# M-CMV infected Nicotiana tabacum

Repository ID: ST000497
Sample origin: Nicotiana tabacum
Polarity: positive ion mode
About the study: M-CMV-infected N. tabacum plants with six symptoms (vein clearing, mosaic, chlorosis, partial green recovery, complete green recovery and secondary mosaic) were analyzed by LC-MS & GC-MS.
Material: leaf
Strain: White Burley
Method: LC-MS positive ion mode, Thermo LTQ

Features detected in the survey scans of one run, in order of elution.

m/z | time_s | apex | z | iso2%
497.0 | 33 | 2.5e4 | - | -
550.0 | 33 | 2.4e4 | - | -
414.5 | 33 | 2.4e4 | - | -
579.6 | 33 | 2.4e4 | - | -
480.8 | 33 | 2.4e4 | - | -
595.7 | 33 | 2.3e4 | - | -
583.1 | 33 | 2.3e4 | - | -
569.3 | 33 | 2.3e4 | - | -
697.0 | 33 | 2.3e4 | 1 | -
212.2 | 33 | 2.2e4 | - | -
693.4 | 33 | 2.2e4 | - | -
254.2 | 33 | 2.0e4 | - | -
388.7 | 33 | 2.0e4 | - | -
502.3 | 33 | 2.0e4 | - | -
780.9 | 33 | 2.0e4 | - | -
738.7 | 33 | 2.0e4 | - | -
538.3 | 33 | 1.9e4 | - | -
787.1 | 33 | 1.9e4 | 1 | -
419.5 | 33 | 1.9e4 | - | -
733.5 | 33 | 1.9e4 | - | -
692.3 | 33 | 1.9e4 | - | -
745.1 | 33 | 1.9e4 | - | -
411.0 | 33 | 1.8e4 | - | -
714.8 | 33 | 1.7e4 | - | -
849.6 | 33 | 1.7e4 | - | -
701.1 | 33 | 1.7e4 | - | -
815.8 | 33 | 1.6e4 | - | -
751.6 | 33 | 1.5e4 | - | -
766.8 | 33 | 1.5e4 | - | -
276.1 | 33 | 1.4e4 | - | -
724.0 | 33 | 1.4e4 | - | -
402.7 | 33 | 7.3e4 | - | -
177.0 | 33 | 6.1e4 | - | -
120.1 | 33 | 5.7e4 | - | -
513.1 | 33 | 4.6e4 | - | -
262.1 | 33 | 4.0e4 | - | -
216.9 | 33 | 3.9e4 | - | -
443.0 | 33 | 3.8e4 | - | -
332.7 | 33 | 3.7e4 | - | -
528.2 | 33 | 3.7e4 | - | -
